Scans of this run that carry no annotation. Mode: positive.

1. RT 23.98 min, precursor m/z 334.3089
x = np.array([95.0851, 109.1009, 127.1115, 141.1272, 166.1587, 180.1744, 208.1692, 306.3147, 316.2991, 334.3094])
y = np.array([18, 17, 19, 21, 32, 48, 16, 13, 20, 100])

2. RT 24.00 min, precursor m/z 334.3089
x = np.array([127.0840, 141.1256, 180.2008, 192.1871, 194.1577, 204.0802, 208.1567, 218.1510, 232.1524, 316.2882])
y = np.array([8, 12, 13, 6, 24, 5, 33, 6, 5, 100])

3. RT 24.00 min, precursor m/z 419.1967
x = np.array([109.1008, 123.1165, 149.0591, 265.1767, 289.0617, 307.0721, 307.2233, 345.1241, 363.1348, 401.1866])
y = np.array([8, 8, 5, 7, 100, 35, 7, 86, 25, 24])

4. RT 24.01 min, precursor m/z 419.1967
x = np.array([265.2497, 307.2974, 345.2219, 361.3028, 363.1266, 373.2263, 383.2552, 401.2526, 402.2048])
y = np.array([5, 4, 20, 5, 76, 5, 7, 100, 8])

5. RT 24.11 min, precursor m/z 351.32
x = np.array([109.1089, 123.0679, 151.1208, 191.2001, 293.2792, 295.2996, 309.3123, 315.3477, 333.3392, 334.2744])
y = np.array([15, 11, 15, 10, 47, 10, 9, 15, 100, 9])

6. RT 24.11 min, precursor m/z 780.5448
x = np.array([171.1377, 227.2001, 309.2779])
y = np.array([20, 22, 100])

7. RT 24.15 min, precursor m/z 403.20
x = np.array([291.1568, 329.1121, 347.1774, 385.3552])
y = np.array([6, 8, 100, 31])

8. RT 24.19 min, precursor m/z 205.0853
x = np.array([135.1394, 149.0565, 177.2185])
y = np.array([15, 100, 4])

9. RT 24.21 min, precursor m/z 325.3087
x = np.array([95.0850, 97.1008, 109.1008, 111.1165, 123.1165, 137.1322, 149.1322, 151.1478, 163.1477, 325.3076])
y = np.array([37, 27, 46, 23, 49, 22, 15, 17, 16, 100])

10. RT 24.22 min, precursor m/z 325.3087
x = np.array([95.0903, 109.1320, 123.1213, 137.1659, 151.1912, 165.2043, 191.1736, 289.3340, 307.3519, 308.3207])
y = np.array([5, 6, 13, 9, 6, 8, 5, 28, 100, 7])

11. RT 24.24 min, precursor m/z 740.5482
x = np.array([309.2748, 722.8961, 723.5980])
y = np.array([50, 11, 100])

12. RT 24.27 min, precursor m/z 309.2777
x = np.array([95.0850, 97.1007, 109.1008, 111.1164, 113.0594, 123.1165, 137.1322, 183.1376, 291.2676, 309.2775])
y = np.array([8, 6, 10, 5, 5, 9, 8, 8, 9, 100])

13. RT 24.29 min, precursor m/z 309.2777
x = np.array([123.0909, 165.1810, 179.1773, 183.1815, 193.1874, 207.1761, 225.1761, 263.2775, 273.2962, 291.2910])
y = np.array([9, 17, 10, 11, 7, 11, 11, 13, 18, 100])

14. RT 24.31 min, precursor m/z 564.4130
x = np.array([480.4169, 508.4166, 546.5128, 547.4483])
y = np.array([100, 41, 6, 19])

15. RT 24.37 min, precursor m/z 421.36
x = np.array([151.1647, 209.1002, 251.2067, 265.3032, 277.2318, 279.2058, 293.2534, 376.3427, 385.3612, 403.3783])
y = np.array([7, 6, 6, 5, 5, 5, 7, 14, 17, 100])

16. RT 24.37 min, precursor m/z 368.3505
x = np.array([95.0849, 109.1009, 123.1166, 326.3409, 340.3565, 350.3072, 368.3525])
y = np.array([4, 4, 4, 17, 100, 5, 74])

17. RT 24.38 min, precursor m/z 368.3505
x = np.array([228.1856, 312.2385, 319.3504, 326.3612, 337.3264, 340.3749, 350.3199, 351.3034])
y = np.array([7, 5, 4, 7, 4, 100, 37, 4])

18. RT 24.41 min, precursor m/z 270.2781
x = np.array([228.2408, 252.2310])
y = np.array([100, 15])

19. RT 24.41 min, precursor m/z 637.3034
x = np.array([337.0231, 353.1873, 393.0856, 469.1165, 525.1786, 581.2404, 637.3021])
y = np.array([8, 6, 21, 5, 39, 100, 51])

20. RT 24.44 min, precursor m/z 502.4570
x = np.array([140.1620, 251.1895, 363.3286, 390.3357])
y = np.array([9, 4, 48, 100])

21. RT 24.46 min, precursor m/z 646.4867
x = np.array([475.4686, 492.3785, 534.4186, 541.5059, 574.5168, 599.5622, 631.5229])
y = np.array([10, 8, 100, 11, 4, 21, 24])

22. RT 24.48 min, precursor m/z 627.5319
x = np.array([242.2786, 269.2115, 283.2388, 339.3168, 341.3148, 514.4694, 515.3645, 609.6897, 610.4323])
y = np.array([5, 5, 4, 6, 100, 4, 5, 21, 67])

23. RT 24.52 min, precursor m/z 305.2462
x = np.array([109.1008, 135.0802, 147.0802, 149.0957, 151.0750, 161.0957, 165.0907, 175.1113, 203.1426, 305.2465])
y = np.array([5, 28, 5, 10, 31, 5, 24, 43, 8, 100])

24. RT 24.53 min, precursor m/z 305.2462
x = np.array([135.0811, 139.1674, 149.1293, 151.1113, 165.1391, 175.1451, 177.1073, 203.1413, 231.2111, 287.2439])
y = np.array([28, 8, 22, 19, 28, 100, 19, 13, 9, 68])

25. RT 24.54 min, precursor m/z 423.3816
x = np.array([95.0851, 97.1007, 109.1008, 111.1165, 123.1166, 137.1323, 151.1478, 163.1478, 387.3611, 405.3716])
y = np.array([20, 14, 53, 17, 37, 19, 39, 17, 20, 100])

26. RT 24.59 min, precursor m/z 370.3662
x = np.array([310.3198, 314.2274, 324.2944, 325.3268, 352.3541, 353.2724])
y = np.array([5, 5, 12, 4, 100, 51])

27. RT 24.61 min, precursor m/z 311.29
x = np.array([95.1242, 97.1029, 109.1145, 123.1364, 149.1749, 151.1727, 165.1739, 191.2097, 275.3019, 293.2573])
y = np.array([10, 14, 11, 11, 18, 16, 12, 20, 60, 100])

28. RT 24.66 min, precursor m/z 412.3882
x = np.array([289.2936, 290.2293, 354.3564, 355.3251, 356.2765, 376.3517, 377.3392, 393.4079, 394.3275, 395.3250])
y = np.array([9, 11, 12, 8, 32, 12, 9, 11, 82, 100])

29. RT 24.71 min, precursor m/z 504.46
x = np.array([140.1397, 363.3399, 364.3316, 365.3367, 390.4340, 391.3593, 392.3213, 443.2843, 461.2830, 486.3323])
y = np.array([7, 16, 42, 14, 38, 100, 35, 29, 26, 7])

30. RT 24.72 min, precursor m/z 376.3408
x = np.array([83.0859, 113.0578, 131.0344, 235.2807, 236.2173, 250.1748, 293.1721, 302.2441, 358.2990, 359.2388])
y = np.array([12, 31, 100, 5, 9, 21, 13, 10, 76, 27])

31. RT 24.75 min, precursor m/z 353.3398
x = np.array([95.0850, 97.1007, 109.1008, 111.1164, 123.1165, 127.1114, 137.1322, 149.1320, 151.1478, 191.1790])
y = np.array([43, 47, 100, 55, 82, 24, 50, 35, 74, 41])

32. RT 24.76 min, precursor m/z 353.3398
x = np.array([95.0936, 109.1054, 123.1065, 137.0998, 151.1446, 165.1580, 191.1978, 193.1837, 317.3105, 335.2874])
y = np.array([32, 69, 72, 46, 100, 44, 45, 78, 77, 91])

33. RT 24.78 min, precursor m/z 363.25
x = np.array([123.0511, 149.0160, 247.0825, 251.1744, 265.2045, 279.3285, 305.3143, 307.2582, 327.2913, 345.2913])
y = np.array([12, 25, 77, 51, 14, 8, 13, 19, 14, 100])

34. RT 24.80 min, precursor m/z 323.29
x = np.array([109.1053, 123.1562, 137.1287, 165.1440, 197.1281, 211.2221, 239.2315, 267.2372, 287.2737, 305.2959])
y = np.array([8, 9, 9, 10, 10, 8, 9, 12, 20, 100])

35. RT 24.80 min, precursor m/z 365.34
x = np.array([95.0851, 109.1009, 111.1165, 123.1166, 137.1322, 151.1478, 165.1633, 307.2989, 309.1821, 347.3292])
y = np.array([38, 71, 24, 100, 38, 35, 27, 29, 33, 39])

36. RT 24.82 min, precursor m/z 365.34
x = np.array([109.1504, 123.0646, 137.1615, 151.1368, 165.1478, 191.1780, 307.3206, 309.2053, 329.3010, 347.3096])
y = np.array([9, 15, 5, 7, 11, 6, 15, 15, 14, 100])

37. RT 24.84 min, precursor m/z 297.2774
x = np.array([171.0995, 185.1732, 199.1836, 213.1040, 227.1696, 241.2445, 261.2800, 265.2436, 279.2419])
y = np.array([7, 9, 7, 10, 14, 11, 19, 12, 100])

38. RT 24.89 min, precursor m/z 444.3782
x = np.array([188.1922, 224.2237, 318.2652, 381.1917, 384.2095, 388.1673, 389.3102, 409.3419, 426.4132, 427.3105])
y = np.array([16, 11, 16, 13, 11, 46, 22, 27, 100, 79])

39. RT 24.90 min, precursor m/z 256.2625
x = np.array([111.1356, 137.0493, 196.1768, 197.2096, 200.1031, 203.2059, 214.2365, 221.1942, 238.2141, 239.2013])
y = np.array([7, 7, 20, 6, 5, 34, 5, 74, 47, 100])

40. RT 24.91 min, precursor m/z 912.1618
x = np.array([283.0781, 339.9662, 538.0860, 556.0851, 651.5339, 895.0707])
y = np.array([4, 14, 100, 29, 13, 9])

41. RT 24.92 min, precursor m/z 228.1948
x = np.array([95.0850, 97.1007, 109.1008, 119.0852, 133.1009, 175.1477, 193.1583, 210.1848, 211.1689, 228.1945])
y = np.array([100, 25, 78, 18, 25, 99, 42, 88, 18, 31])

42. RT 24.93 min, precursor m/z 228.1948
x = np.array([175.1724, 193.1516, 210.2518, 211.1696])
y = np.array([39, 89, 16, 100])

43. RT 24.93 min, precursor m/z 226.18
x = np.array([95.0850, 107.0852, 131.0852, 163.1478, 173.1321, 180.1742, 191.1427, 208.1691, 209.1532, 226.1798])
y = np.array([17, 17, 10, 25, 48, 21, 16, 29, 27, 100])

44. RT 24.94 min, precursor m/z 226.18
x = np.array([173.1592, 191.1598, 208.1933, 209.1340])
y = np.array([36, 35, 100, 59])

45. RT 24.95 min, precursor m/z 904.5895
x = np.array([110.9409, 115.0748, 133.0855, 184.0730, 242.2861, 283.2634, 286.9898, 297.2781, 309.0083, 819.4945])
y = np.array([6, 10, 12, 75, 8, 11, 10, 100, 7, 6])

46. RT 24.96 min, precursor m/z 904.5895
x = np.array([283.2413, 286.9857, 297.2926, 645.6315, 686.6115, 744.5703, 830.7324, 869.7626, 886.7733, 887.7059])
y = np.array([11, 8, 46, 8, 7, 17, 9, 10, 56, 100])

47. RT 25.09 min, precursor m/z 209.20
x = np.array([81.0985, 95.1059, 149.1062, 153.1043, 163.1728, 166.1229, 167.1127, 173.1143, 191.0994, 192.1325])
y = np.array([8, 8, 35, 5, 13, 5, 17, 46, 100, 6])

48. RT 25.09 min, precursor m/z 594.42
x = np.array([291.1936, 375.2507, 376.2587, 384.2273, 426.3105, 468.2843, 510.3679, 594.4247])
y = np.array([5, 9, 25, 6, 9, 4, 100, 62])

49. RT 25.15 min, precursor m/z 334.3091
x = np.array([95.0850, 109.1008, 127.1114, 141.1271, 166.1586, 180.1743, 208.1690, 306.3148, 316.2991, 334.3094])
y = np.array([15, 14, 14, 18, 29, 38, 12, 13, 17, 100])

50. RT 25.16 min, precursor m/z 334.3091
x = np.array([123.1025, 127.0956, 141.1092, 166.1905, 180.1835, 194.1574, 208.2104, 232.1708, 234.2015, 316.3566])
y = np.array([5, 8, 11, 6, 14, 26, 33, 5, 5, 100])

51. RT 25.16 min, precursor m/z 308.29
x = np.array([97.1361, 111.1220, 164.1966, 166.1913, 180.2234, 194.2212, 206.2082, 234.2204, 273.2793, 291.2989])
y = np.array([41, 42, 46, 41, 46, 66, 93, 51, 34, 100])

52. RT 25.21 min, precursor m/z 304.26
x = np.array([125.9006, 145.1168, 149.0595, 150.0632, 151.0742, 192.1082, 202.1313, 247.0340, 286.2487, 304.2602])
y = np.array([1, 1, 2, 2, 2, 2, 2, 2, 3, 100])

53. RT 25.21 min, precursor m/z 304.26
x = np.array([135.1710, 151.1463, 165.1603, 175.1536, 177.2058, 178.0735, 248.2131, 269.1552, 286.2587, 287.2998])
y = np.array([35, 15, 28, 12, 10, 14, 17, 10, 100, 72])

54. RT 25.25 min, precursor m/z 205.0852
x = np.array([109.1429, 121.1457, 135.0689, 149.1252, 163.1384, 177.2220, 187.1436])
y = np.array([4, 10, 35, 100, 12, 5, 14])

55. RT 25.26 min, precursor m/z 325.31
x = np.array([95.0851, 97.1007, 109.1009, 111.1165, 123.1166, 137.1323, 149.1323, 289.2889, 307.2987, 325.3081])
y = np.array([17, 12, 20, 10, 19, 11, 11, 8, 9, 100])

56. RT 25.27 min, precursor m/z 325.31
x = np.array([95.0866, 109.0770, 123.0929, 137.1070, 165.1305, 191.2192, 205.1912, 283.2360, 289.2950, 307.3102])
y = np.array([6, 7, 11, 9, 6, 7, 6, 7, 29, 100])

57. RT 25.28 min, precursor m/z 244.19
x = np.array([95.0850, 97.1007, 107.0851, 111.0801, 111.1164, 121.1008, 163.1477, 181.1582, 198.1847, 227.1637])
y = np.array([12, 29, 13, 8, 7, 18, 100, 86, 12, 26])

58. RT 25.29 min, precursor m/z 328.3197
x = np.array([95.0850, 109.1010, 267.2678, 268.2996, 282.3151, 286.3102, 298.3094, 310.3099, 311.2937, 328.3205])
y = np.array([2, 2, 10, 7, 12, 3, 2, 20, 7, 100])

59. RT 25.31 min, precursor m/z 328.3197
x = np.array([254.2982, 267.2650, 282.2871, 293.2472, 310.3341, 311.2805, 328.3182])
y = np.array([4, 11, 8, 8, 100, 23, 15])

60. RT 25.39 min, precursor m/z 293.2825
x = np.array([95.0851, 97.1008, 107.0853, 109.1009, 121.1010, 123.1166, 125.0958, 137.1323, 149.1322, 293.2807])
y = np.array([54, 39, 36, 92, 51, 84, 46, 38, 38, 100])

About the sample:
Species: Homo sapiens
MS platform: LTQ Orbitrap Velos
Preparation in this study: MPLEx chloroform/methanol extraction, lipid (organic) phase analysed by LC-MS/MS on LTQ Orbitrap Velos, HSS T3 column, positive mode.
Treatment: mock infection
Method: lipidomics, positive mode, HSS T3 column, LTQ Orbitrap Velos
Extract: MPLEx chloroform phase (lipids)
Time: 24 h
Material: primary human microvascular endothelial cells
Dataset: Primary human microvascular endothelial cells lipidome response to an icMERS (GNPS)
